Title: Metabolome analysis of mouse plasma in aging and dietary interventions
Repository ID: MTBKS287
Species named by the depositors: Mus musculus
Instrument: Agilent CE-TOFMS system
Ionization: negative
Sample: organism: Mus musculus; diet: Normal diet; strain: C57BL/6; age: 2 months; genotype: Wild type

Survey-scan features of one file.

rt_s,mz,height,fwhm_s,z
854,59.281,5.4e4,33,-
856,119.313,3.3e4,8,-
861,119.326,3.1e4,4,-
862,59.231,6.8e4,50,-
862,119.516,1.9e4,7,-
868,105.018,3.8e4,11,1
872,119.453,2.3e4,9,-
874,119.313,3.3e4,7,-
876,59.478,2.4e4,5,-
879,59.293,5.4e4,15,-
880,59.428,2.9e4,13,-
881,119.440,2.6e4,9,-
881,59.456,2.5e4,3,-
884,59.281,5.3e4,5,-
884,105.018,3.7e4,165,1
885,59.307,4.5e4,5,-
885,119.530,1.8e4,6,-
887,59.541,2.0e4,10,-
887,59.568,1.8e4,7,-
887,59.626,1.7e4,13,-
889,119.326,3.1e4,15,-
892,119.313,3.4e4,16,-
898,59.500,2.2e4,7,-
900,59.541,2.0e4,5,-
901,119.452,2.6e4,4,-
905,59.231,6.7e4,164,-
905,59.293,5.3e4,5,-
905,59.366,3.6e4,21,-
906,59.281,5.4e4,25,-
906,119.326,3.1e4,5,-
914,59.293,5.3e4,11,-
914,119.530,1.8e4,7,-
916,59.392,3.1e4,9,-
917,119.561,1.8e4,9,-
918,119.440,2.3e4,16,-
918,59.509,2.3e4,5,-
920,103.040,2.0e4,9,-
923,59.478,2.5e4,21,-
924,119.313,3.4e4,12,-
926,59.223,6.5e4,7,-
927,119.516,1.9e4,7,-
932,59.307,4.5e4,11,-
935,119.326,3.1e4,21,-
936,119.301,3.3e4,21,-
937,119.440,2.3e4,6,-
940,59.281,5.3e4,7,-
942,119.326,3.1e4,7,-
943,119.503,2.0e4,6,-
946,59.569,1.9e4,11,-
947,119.301,3.3e4,7,-
949,119.440,2.4e4,8,-
952,119.313,3.3e4,5,-
954,59.366,3.7e4,102,-
955,119.301,3.3e4,13,-
955,119.326,3.2e4,13,-
957,59.478,2.5e4,21,-
965,59.428,2.9e4,34,-
965,59.455,2.6e4,17,-
966,59.392,3.2e4,31,-
967,119.313,3.3e4,16,-
967,59.541,2.0e4,6,-
975,59.281,5.3e4,43,-
975,59.338,4.2e4,4,-
975,119.440,2.6e4,17,-
977,59.392,3.2e4,19,-
983,119.516,1.9e4,7,-
986,59.428,2.8e4,11,-
991,59.509,2.3e4,9,-
994,59.293,5.4e4,17,-
995,119.301,3.3e4,12,-
999,119.326,3.1e4,12,-
1003,119.313,3.3e4,11,-
1003,119.516,1.9e4,5,-
1004,59.603,1.7e4,6,-
1005,59.281,5.3e4,48,-
1005,119.479,2.1e4,5,-
1006,59.456,2.8e4,5,-
1007,59.478,2.4e4,6,-
1008,119.326,3.1e4,14,-
1010,119.301,3.3e4,14,-
1013,119.440,2.7e4,59,-
1013,59.509,2.3e4,7,-
1013,194.049,4.3e4,11,-
1015,59.392,3.2e4,19,-
1015,119.479,2.0e4,13,-
1015,119.517,1.9e4,11,-
1018,59.541,2.0e4,5,-
1020,59.366,3.6e4,6,-
1030,59.613,1.7e4,4,-
1031,231.064,1.0e5,14,1
1031,119.326,3.1e4,8,-
1035,59.307,4.5e4,48,-
1036,59.392,3.5e4,17,-
1037,119.313,3.3e4,6,-
1039,59.428,2.8e4,15,-
1039,59.455,2.5e4,5,-
1039,119.275,4.2e4,33,-
1040,59.223,6.6e4,12,-
1042,59.366,3.6e4,17,-
1042,119.530,1.8e4,7,-
1043,105.021,3.6e4,5,-
1043,119.301,3.3e4,5,-
1043,119.326,3.1e4,5,-
1047,59.231,6.6e4,29,-
1048,59.293,5.3e4,7,-
1048,59.478,2.4e4,13,-
1049,59.428,2.8e4,7,-
1049,59.580,1.9e4,6,-
1050,119.479,2.0e4,6,-
1054,59.509,2.3e4,5,-
1054,119.504,2.0e4,8,-
1059,119.452,2.4e4,11,-
1059,119.313,3.4e4,19,-
1061,119.517,1.9e4,7,-
1063,119.301,3.3e4,10,-
1063,119.326,3.1e4,10,-
1066,59.392,3.3e4,13,-
1074,119.243,4.6e4,51,-
1074,105.018,3.7e4,35,-
1074,119.313,3.3e4,10,-
1079,59.240,5.6e4,7,-
1080,59.392,3.1e4,4,-
1080,59.437,2.8e4,5,-
1081,119.326,3.1e4,6,-
1085,105.018,3.6e4,19,-
1092,119.313,3.4e4,27,-
1092,59.456,2.9e4,28,-
1092,119.561,1.7e4,5,-
1096,59.392,3.2e4,13,-
1098,59.231,6.6e4,27,-
1098,119.440,2.3e4,7,-
1099,119.199,5.9e4,6,-
1099,119.236,4.5e4,6,-
1100,59.307,4.5e4,5,-
1101,119.516,2.0e4,8,-
1102,59.231,6.6e4,13,-
1103,105.021,3.7e4,23,-
1103,59.540,2.0e4,5,-
1104,119.326,3.2e4,14,-
1106,119.242,4.4e4,7,-
1106,119.301,3.3e4,14,-
1106,119.516,1.9e4,5,-
1107,119.204,5.9e4,7,-
1107,59.392,3.2e4,7,-
1111,119.313,3.3e4,6,-
1112,119.236,4.4e4,20,-
1114,59.392,3.2e4,5,-
1114,59.281,5.3e4,9,-
1114,59.307,4.5e4,9,-
1116,59.222,6.7e4,13,-
1124,119.199,5.8e4,20,-
1125,59.455,2.6e4,4,-
1126,105.021,3.5e4,5,-
1127,59.307,4.4e4,7,-
1130,59.240,5.7e4,9,-
1130,105.018,3.6e4,5,-
1130,119.313,3.3e4,21,-
1131,119.204,5.9e4,41,-
1131,59.392,3.2e4,11,-
1132,119.440,2.3e4,21,-
1134,59.608,1.7e4,7,-
1135,59.222,6.7e4,9,-
1135,59.293,5.4e4,5,-
1136,59.456,2.7e4,9,-
1138,59.541,2.0e4,5,-
1138,59.307,4.5e4,7,-
1138,59.437,2.9e4,7,-
1138,119.504,1.9e4,7,-
1142,59.281,5.4e4,7,-
1142,59.392,3.2e4,7,-
1142,59.495,2.4e4,9,-
1145,119.301,3.3e4,7,-
1146,59.293,5.3e4,13,-
1151,59.231,6.6e4,25,-
1154,119.440,2.6e4,7,-
1156,119.243,4.5e4,41,-
1156,105.021,3.5e4,8,-
1158,105.018,3.6e4,13,-
1160,59.541,2.0e4,6,-
1161,59.478,2.5e4,7,-
1162,59.222,6.7e4,19,-
1162,59.392,3.2e4,17,-
1162,119.326,3.1e4,9,-
1164,59.240,5.7e4,19,-
1165,105.021,3.6e4,14,-
1166,59.455,2.5e4,7,-
1167,59.276,5.3e4,5,-
1169,119.199,5.9e4,4,1
1170,59.240,5.7e4,7,-
1170,59.303,4.5e4,5,-
1172,59.541,2.0e4,7,-
1172,59.437,2.9e4,6,-
1172,119.440,2.4e4,9,-
1181,59.392,3.3e4,38,-
1186,59.307,4.5e4,11,-
1186,119.326,3.1e4,8,-
1186,119.204,5.9e4,25,-
1186,105.021,3.8e4,18,-
1187,59.240,5.7e4,19,-
1187,59.281,5.3e4,11,-
1188,119.313,3.3e4,49,-
1188,59.478,2.4e4,6,-
1192,119.452,2.3e4,7,-
1194,59.307,4.5e4,3,-
1196,59.222,6.6e4,19,-
1196,119.243,4.5e4,25,-
1199,59.366,3.7e4,165,-
1199,59.436,3.2e4,6,-
1200,59.281,5.4e4,9,-
1201,119.236,4.4e4,5,-
1201,105.021,3.6e4,3,-
1203,59.307,4.4e4,9,-
1205,59.240,5.7e4,5,-
1207,119.529,2.0e4,4,-
1208,59.231,6.7e4,37,-
1208,59.293,5.4e4,5,-
1210,59.392,3.3e4,5,-
1211,119.204,5.8e4,9,-
1211,59.240,5.7e4,5,-
1212,59.222,6.6e4,5,-
1212,105.018,3.6e4,31,-
1214,119.301,3.3e4,9,-
1216,119.516,2.0e4,7,-
1218,119.243,4.5e4,49,-
1219,59.293,5.4e4,11,-
1219,119.313,3.3e4,8,-
1220,59.392,3.2e4,12,-
1220,59.478,2.4e4,12,-
1221,119.204,5.9e4,49,-
1223,119.479,2.0e4,6,-
1224,59.509,2.5e4,7,-
1226,59.428,3.1e4,15,-
1228,105.021,3.6e4,20,-
1230,59.280,5.4e4,7,-
1231,59.455,2.5e4,14,-
1232,119.301,3.3e4,4,-
1234,119.503,2.0e4,4,-
1236,119.199,5.9e4,9,-
1241,119.440,2.3e4,13,-
1242,59.240,5.8e4,33,-
1244,119.479,2.0e4,5,-
1245,59.222,6.6e4,33,-
1251,59.307,4.5e4,9,-
1251,59.392,3.3e4,27,-
1251,59.456,2.8e4,7,-
1255,59.518,2.5e4,5,-
1258,59.231,6.7e4,13,-
1260,59.540,2.0e4,7,-
1261,119.199,5.8e4,7,-
1264,59.392,3.2e4,11,-
1265,59.222,6.7e4,4,-
1265,59.240,5.8e4,4,-
1265,119.236,4.5e4,5,-
1267,59.293,5.4e4,11,-
1269,119.199,6.0e4,5,-
1269,119.326,3.2e4,6,-
1269,119.440,2.3e4,14,-
1271,105.021,3.6e4,14,-
1272,119.503,2.0e4,12,-
1276,59.240,5.8e4,40,-
1277,119.204,6.0e4,17,-
1277,105.018,3.7e4,6,-
1277,119.313,3.3e4,9,-
1279,59.231,6.7e4,13,-
1283,59.508,2.3e4,6,-
1285,59.307,4.5e4,14,-
1286,105.021,3.6e4,11,-
1286,59.478,2.3e4,7,-
1287,59.392,3.2e4,19,-
1287,59.280,5.4e4,14,-
1288,59.222,6.7e4,40,-
1292,59.437,2.8e4,3,-
1294,119.242,4.5e4,19,-
1296,119.561,2.0e4,7,-
1297,59.307,4.5e4,4,-
1299,59.455,2.5e4,5,-
1301,119.199,5.8e4,25,-
1301,59.478,2.5e4,11,-
1302,119.236,4.4e4,25,-
1303,119.313,3.3e4,19,-
1303,60.998,1.8e4,9,-
1303,119.440,2.5e4,10,-
1305,59.307,4.5e4,16,-
1305,119.561,1.7e4,5,-
1306,59.280,5.3e4,16,-
1309,59.540,2.1e4,5,-
1312,119.440,2.4e4,9,-
1313,59.392,3.2e4,5,-
1315,119.301,3.3e4,6,-
1317,119.326,3.1e4,6,-
1318,119.204,5.9e4,13,-
1318,119.503,2.0e4,7,-
1320,59.455,2.6e4,6,-
1322,119.242,4.4e4,13,-
1322,119.313,3.3e4,17,-
1326,59.455,2.8e4,3,-
1327,105.021,3.5e4,18,-
1328,59.222,6.7e4,48,-
1328,59.392,3.2e4,56,-
1329,119.198,5.9e4,7,-
1329,119.236,4.4e4,7,-
1329,119.452,2.3e4,4,-
1329,60.994,1.9e4,43,-
1335,119.204,5.9e4,7,-
1335,105.018,3.7e4,27,1
1335,59.455,2.5e4,7,-
1337,119.440,2.3e4,11,-
1337,59.240,5.8e4,48,-
1337,59.280,5.4e4,16,-
1337,59.540,2.1e4,7,-
1338,59.428,2.9e4,5,-
1340,119.199,5.9e4,14,-
1340,59.307,4.5e4,16,-
1341,59.608,1.7e4,7,-
1348,119.516,1.9e4,11,-
1349,119.236,4.5e4,14,-
1349,119.301,3.4e4,19,-
1349,60.998,1.8e4,5,-
1350,105.021,3.4e4,6,-
1354,59.307,4.4e4,7,-
1354,119.440,2.6e4,5,-
1356,119.204,5.7e4,7,-
1356,119.242,4.4e4,7,-
1357,59.281,5.3e4,7,-
1359,59.518,2.0e4,7,-
1363,105.021,3.4e4,5,-
1365,119.243,4.3e4,6,-
1369,119.516,1.9e4,7,-
1369,59.541,1.9e4,8,-
1371,119.301,3.3e4,14,-
1373,105.021,3.7e4,9,-
1373,119.326,3.1e4,14,-
1373,60.998,1.9e4,9,-
1375,119.313,3.3e4,26,-
1377,59.455,2.5e4,10,-
1377,59.222,6.5e4,11,-
1379,59.240,5.7e4,11,-
1381,119.440,2.4e4,20,-
1385,59.231,6.5e4,9,-
1387,119.243,4.4e4,29,-
1391,59.392,3.2e4,26,-
1393,59.307,4.4e4,6,-
1395,119.301,3.3e4,4,-
1395,119.516,1.9e4,5,-
1397,59.293,5.3e4,13,-
1399,59.231,6.5e4,9,-
1399,59.478,2.4e4,6,-
1400,60.994,1.9e4,53,-
1401,119.504,2.1e4,7,-
1403,105.021,3.5e4,32,-
1403,59.280,5.3e4,14,1
1403,119.440,2.4e4,4,-
1404,59.540,2.1e4,12,-
1405,119.199,5.9e4,5,-
1406,119.313,3.3e4,8,-
1407,119.530,1.8e4,10,-
1409,59.231,6.6e4,6,-
1410,59.307,4.4e4,14,-
1412,59.392,3.3e4,23,-
1412,119.204,5.8e4,4,-
1412,119.242,4.4e4,4,-
1412,119.504,2.0e4,4,-
1415,119.236,4.4e4,19,-
1415,119.516,1.9e4,15,-
1416,119.301,3.3e4,6,-
1416,59.478,2.3e4,5,-
1416,119.479,2.0e4,5,-
1420,119.199,5.8e4,19,-
1424,119.452,2.3e4,5,-
1424,59.608,1.7e4,7,-
1427,59.478,2.4e4,10,-
1428,105.018,3.4e4,6,1
1428,119.440,2.3e4,4,-
1430,119.204,5.8e4,18,-
1430,59.500,2.3e4,6,-
1434,119.199,5.8e4,12,-
1435,119.440,2.3e4,6,-
1436,60.994,1.8e4,38,-
1440,59.392,3.2e4,6,-
1441,105.021,3.6e4,29,-
1442,119.313,3.3e4,27,-
1445,119.301,3.2e4,3,-
1447,119.478,2.1e4,9,-
1448,119.440,2.3e4,7,-
1448,119.516,2.0e4,3,-
1449,119.242,4.4e4,5,-
1450,119.204,5.9e4,5,-
1450,59.307,4.4e4,5,-
1450,59.541,2.2e4,10,-
1454,119.313,3.4e4,23,-
1454,59.293,5.4e4,9,-
1454,59.348,3.8e4,117,-
1454,119.326,3.1e4,9,-
1454,59.478,2.5e4,9,-
1455,119.452,2.3e4,8,-
1456,119.301,3.3e4,9,-
1465,59.222,6.7e4,150,-
1466,59.230,6.6e4,4,-
1467,59.280,5.4e4,9,-
1467,105.021,3.5e4,11,-
